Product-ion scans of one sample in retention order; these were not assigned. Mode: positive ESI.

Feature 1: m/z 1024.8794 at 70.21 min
{523.3058[10%] | 547.5739[12%] | 566.2891[8%] | 618.5437[9%] | 651.5487[9%] | 677.5757[11%] | 679.6370[10%] | 864.8882[12%] | 880.4597[9%] | 966.7992[10%] | 980.9492[10%] | 989.7505[14%] | 1006.8483[100%] | 1007.8168[50%]}

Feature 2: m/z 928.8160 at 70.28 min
{600.5259[11%] | 601.5551[12%] | 602.5444[9%] | 603.5588[9%] | 604.5708[3%] | 605.5698[3%] | 627.5745[4%] | 628.5444[14%] | 629.5446[20%] | 630.5915[21%] | 631.5762[24%] | 893.7961[6%] | 910.7351[7%] | 911.7954[100%]}

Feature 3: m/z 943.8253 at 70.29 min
{576.5278[13%] | 600.7656[9%] | 604.6050[12%] | 618.5674[11%] | 644.6755[11%] | 646.5762[20%] | 661.5477[24%] | 687.5470[15%] | 884.0834[14%] | 884.8228[12%] | 908.8250[24%] | 925.9138[59%] | 926.9441[44%] | 943.8121[100%]}

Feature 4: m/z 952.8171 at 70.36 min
{603.5942[8%] | 604.5552[16%] | 605.5691[21%] | 606.5592[15%] | 607.5566[13%] | 629.5598[9%] | 630.5759[10%] | 631.5643[11%] | 650.5298[7%] | 651.5217[8%] | 653.5638[15%] | 655.5737[16%] | 917.7961[8%] | 935.7706[100%]}

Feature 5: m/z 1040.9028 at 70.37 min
{507.3214[12%] | 601.3964[13%] | 615.7039[16%] | 631.6223[13%] | 661.5403[14%] | 728.8217[13%] | 741.6320[17%] | 790.5356[12%] | 881.7180[15%] | 980.8641[15%] | 1008.9410[23%] | 1022.2495[29%] | 1022.9679[100%] | 1023.9049[60%]}

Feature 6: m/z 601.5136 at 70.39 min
{245.2436[21%] | 247.1889[15%] | 263.1630[47%] | 265.1977[50%] | 313.2040[14%] | 317.2049[27%] | 319.2118[71%] | 337.2285[19%] | 339.3632[38%] | 345.2391[27%] | 509.5029[15%] | 527.5840[42%] | 545.5131[47%] | 601.5110[100%]}

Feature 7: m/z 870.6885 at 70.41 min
{183.9956[100%] | 502.3607[3%] | 549.4647[3%] | 571.5690[4%] | 573.4800[17%] | 575.5294[11%] | 597.4772[11%] | 599.4915[11%] | 608.4030[3%] | 613.6599[4%] | 614.6824[4%] | 835.6981[5%] | 852.7369[7%] | 853.6842[49%]}

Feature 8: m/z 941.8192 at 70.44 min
{370.3816[9%] | 577.6511[12%] | 580.6565[16%] | 593.6666[11%] | 606.6877[9%] | 607.6898[19%] | 619.7195[10%] | 639.5251[14%] | 642.6771[12%] | 668.6644[13%] | 906.9105[15%] | 923.6859[25%] | 924.8668[100%] | 926.0482[9%]}

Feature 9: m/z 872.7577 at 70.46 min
{551.6122[7%] | 573.5109[28%] | 575.5288[57%] | 577.5315[14%] | 589.5471[5%] | 590.5312[7%] | 599.5296[42%] | 601.5313[31%] | 602.5214[9%] | 615.5508[4%] | 616.5229[6%] | 837.7201[9%] | 854.7756[6%] | 855.7686[100%]}

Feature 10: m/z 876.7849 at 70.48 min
{574.5443[16%] | 575.5328[39%] | 576.5148[50%] | 577.5523[80%] | 578.5552[30%] | 579.5614[53%] | 580.5377[28%] | 581.5377[25%] | 601.5331[16%] | 602.5888[61%] | 603.5546[99%] | 605.5548[17%] | 841.7805[20%] | 859.7986[100%]}

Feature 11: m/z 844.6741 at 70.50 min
{184.0006[100%] | 184.9642[5%] | 545.4442[3%] | 547.4987[7%] | 549.5239[4%] | 571.5529[4%] | 573.5162[12%] | 575.4186[1%] | 580.5603[1%] | 599.5386[6%] | 703.7085[2%] | 809.6389[4%] | 826.6809[15%] | 827.6710[21%]}

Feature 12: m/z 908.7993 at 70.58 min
{92.9064[3%] | 95.0850[5%] | 109.0997[3%] | 113.9355[3%] | 161.8018[3%] | 173.9426[3%] | 184.0718[100%] | 298.1579[3%] | 311.2346[7%] | 312.2383[7%] | 361.1712[3%] | 400.4907[3%] | 439.0440[3%] | 444.7741[3%]}

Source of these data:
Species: Mus musculus
Method: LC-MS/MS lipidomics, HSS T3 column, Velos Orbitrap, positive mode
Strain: C57BL/6J
Material: lung
Data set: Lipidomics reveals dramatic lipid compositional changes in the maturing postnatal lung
